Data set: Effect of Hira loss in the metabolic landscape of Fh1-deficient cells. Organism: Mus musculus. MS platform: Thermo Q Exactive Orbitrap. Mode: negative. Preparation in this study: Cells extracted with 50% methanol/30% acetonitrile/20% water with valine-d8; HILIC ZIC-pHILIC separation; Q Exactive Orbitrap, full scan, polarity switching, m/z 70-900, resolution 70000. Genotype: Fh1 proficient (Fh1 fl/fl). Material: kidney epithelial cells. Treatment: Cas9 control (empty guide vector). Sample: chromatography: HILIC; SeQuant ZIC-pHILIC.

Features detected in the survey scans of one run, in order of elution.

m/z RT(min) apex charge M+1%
139.007 21.40 1.2e6 - -
93.035 21.42 1.0e6 - -
154.948 21.44 6.6e5 - -
80.917 21.46 3.9e5 - -
76.970 21.46 2.3e5 - -
93.035 21.50 1.0e6 - -
105.936 21.50 4.7e5 - -
219.187 21.50 8.6e4 - -
167.852 21.54 2.8e5 - -
125.900 21.54 1.4e5 - -
224.763 21.56 1.5e5 - -
139.007 21.58 1.1e6 - -
146.966 21.58 2.1e5 - -
78.919 21.62 3.1e5 - -
80.917 21.64 3.4e5 - -
93.035 21.66 1.1e6 - -
154.948 21.70 6.5e5 - -
222.765 21.70 2.1e5 - -
125.900 21.70 1.4e5 - -
219.187 21.70 8.8e4 - -
220.767 21.72 1.0e5 - -
85.029 21.74 2.9e5 - -
171.848 21.77 1.3e5 - -
93.035 21.79 1.0e6 - -
80.917 21.91 2.8e5 - -
93.035 21.95 1.1e6 - -
78.919 21.97 3.0e5 - -
121.030 22.01 7.8e5 - -
228.932 22.05 1.1e5 - -
138.020 22.09 7.9e5 - -
125.900 22.09 1.7e5 - -
125.900 22.17 1.4e5 - -
154.948 22.21 5.7e5 - -
139.007 22.23 1.0e6 - -
138.020 22.25 7.5e5 - -
125.900 22.27 1.4e5 - -
154.948 22.35 5.4e5 - -
138.020 22.50 8.1e5 - -
93.035 22.58 1.1e6 - -
154.948 22.60 4.9e5 - -
219.187 22.72 9.1e4 - -
93.035 22.80 1.0e6 - -
87.045 22.82 1.0e6 - -
80.917 22.86 2.0e5 - -
138.020 22.88 7.7e5 - -
219.186 22.92 8.4e4 - -
154.948 22.94 5.3e5 - -
139.007 22.98 9.9e5 - -
93.035 23.02 1.0e6 - -
93.035 23.07 1.1e6 - -
219.186 23.11 8.6e4 - -
404.189 23.15 9.7e4 - -
139.007 23.25 1.0e6 - -
138.020 23.25 7.7e5 - -
93.035 23.31 1.1e6 - -
87.045 23.37 9.5e5 - -
125.900 23.37 1.6e5 - -
93.035 23.45 1.0e6 - -
139.007 23.59 1.0e6 - -
125.900 23.68 1.1e5 - -
87.045 23.70 9.8e5 - -
93.035 23.72 1.1e6 - -
103.999 23.72 4.2e5 - -
219.187 23.74 8.6e4 - -
138.020 23.76 8.1e5 - -
93.035 23.80 1.0e6 - -
125.900 23.90 1.4e5 - -
139.007 23.94 1.0e6 - -
93.035 23.98 1.1e6 - -
87.045 24.00 1.0e6 - -
80.965 24.00 3.0e5 - -
125.900 24.06 1.6e5 - -
139.007 24.08 1.1e6 - -
125.900 24.27 1.5e5 - -
219.187 24.27 9.3e4 - -
103.999 24.67 5.5e5 - -
138.020 24.77 7.9e5 - -
125.900 24.82 1.4e5 - -
